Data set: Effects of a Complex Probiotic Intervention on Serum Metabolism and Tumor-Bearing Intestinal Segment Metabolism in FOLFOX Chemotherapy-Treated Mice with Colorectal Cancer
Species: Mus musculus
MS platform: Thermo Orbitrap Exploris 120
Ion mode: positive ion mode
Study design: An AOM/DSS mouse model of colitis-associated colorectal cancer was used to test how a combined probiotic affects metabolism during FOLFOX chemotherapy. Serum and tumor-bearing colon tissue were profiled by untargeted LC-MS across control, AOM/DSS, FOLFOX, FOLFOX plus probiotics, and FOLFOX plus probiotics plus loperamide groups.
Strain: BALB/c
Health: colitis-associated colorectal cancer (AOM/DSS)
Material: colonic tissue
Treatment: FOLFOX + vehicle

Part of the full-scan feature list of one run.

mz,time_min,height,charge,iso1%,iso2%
346.118,1.36,2.4e5,-,-,-
652.337,1.38,2.2e6,1,33,10
474.358,1.38,1.1e6,-,-,-
516.299,1.38,8.3e5,1,28,-
538.280,1.38,6.3e5,-,-,-
366.152,1.38,6.2e5,-,-,-
554.255,1.38,6.1e5,1,35,-
480.277,1.38,5.9e5,1,26,-
561.356,1.38,5.5e5,1,50,-
87.055,1.38,5.1e5,-,-,-
498.289,1.38,4.7e5,-,-,-
170.092,1.38,4.3e5,-,-,-
674.319,1.38,4.3e5,-,-,-
137.004,1.38,3.5e5,-,-,-
502.389,1.38,3.2e5,1,37,-
352.165,1.38,2.9e5,-,-,-
212.957,1.38,2.7e5,-,-,-
227.125,1.38,2.7e5,-,-,-
772.525,1.38,2.6e5,-,-,-
472.342,1.39,1.8e6,1,36,-
478.389,1.39,1.3e6,1,40,-
530.287,1.39,1.2e6,-,-,-
330.112,1.39,6.5e5,-,-,-
233.092,1.39,2.6e5,-,-,-
416.300,1.39,2.3e5,-,-,-
137.063,1.39,2.2e5,-,-,-
226.082,1.40,1.5e6,1,9,-
253.093,1.40,9.8e5,-,-,-
442.389,1.40,9.1e5,-,-,-
531.312,1.40,7.8e5,1,30,-
832.584,1.40,7.5e5,1,52,-
749.531,1.40,4.8e5,-,-,-
296.100,1.40,4.7e5,-,-,-
448.310,1.40,4.1e5,-,-,-
280.127,1.40,3.3e5,-,-,-
362.121,1.40,3.3e5,-,-,-
223.094,1.40,2.4e5,-,-,-
231.076,1.40,2.2e5,-,-,-
275.075,1.41,2.1e6,1,13,-
440.373,1.41,1.0e6,-,-,-
162.058,1.41,4.9e5,-,-,-
820.525,1.41,4.9e5,-,-,-
426.327,1.41,3.4e5,-,-,-
622.408,1.41,3.2e5,-,-,-
508.303,1.41,2.8e5,-,-,-
264.038,1.41,2.5e5,-,-,-
248.064,1.41,2.2e5,-,-,-
297.126,1.42,4.4e5,-,-,-
411.113,1.42,4.0e5,-,-,-
475.360,1.42,3.3e5,-,-,-
790.536,1.42,3.1e5,-,-,-
443.393,1.43,2.9e5,-,-,-
83.060,1.44,2.3e6,-,-,-
334.100,1.44,1.2e6,-,-,-
748.528,1.44,9.1e5,-,-,-
269.095,1.44,6.0e5,-,-,-
289.150,1.44,5.8e5,-,-,-
257.124,1.44,5.8e5,-,-,-
156.040,1.44,5.5e5,-,-,-
337.085,1.44,5.5e5,-,-,-
220.044,1.44,5.1e5,-,-,-
222.097,1.44,3.9e5,-,-,-
149.071,1.44,3.4e5,-,-,-
830.567,1.44,3.2e5,1,56,-
236.018,1.44,3.2e5,-,-,-
441.376,1.44,2.8e5,-,-,-
454.273,1.44,2.3e5,-,-,-
538.351,1.44,2.2e5,-,-,-
724.527,1.45,1.2e6,1,48,18
768.551,1.45,1.0e6,-,-,-
190.050,1.45,1.0e6,-,-,-
365.134,1.45,9.1e5,1,27,-
780.551,1.45,7.3e5,1,60,-
302.088,1.45,7.2e5,-,-,-
361.991,1.45,7.2e5,-,-,-
750.542,1.45,7.1e5,1,50,-
804.552,1.45,6.4e5,1,60,-
756.553,1.45,5.9e5,1,44,-
764.522,1.45,5.9e5,1,37,-
752.557,1.45,5.4e5,1,42,-
346.018,1.45,5.3e5,-,-,-
204.086,1.45,4.9e5,-,-,-
317.189,1.45,4.8e5,-,-,-
848.556,1.45,4.7e5,-,-,-
774.542,1.45,4.7e5,-,-,-
260.053,1.45,3.7e5,-,-,-
377.965,1.45,3.6e5,-,-,-
426.396,1.45,3.5e5,-,-,-
824.557,1.45,3.5e5,-,-,-
353.143,1.45,3.2e5,-,-,-
776.556,1.45,3.1e5,-,-,-
375.042,1.45,3.0e5,-,-,-
470.326,1.46,8.7e5,1,31,-
244.079,1.46,5.7e5,-,-,-
798.539,1.46,5.1e5,1,48,23
331.161,1.46,4.2e5,-,-,-
317.153,1.46,4.2e5,-,-,-
74.060,1.46,3.8e5,-,-,-
766.536,1.46,3.6e5,-,-,-
369.116,1.46,3.4e5,-,-,-
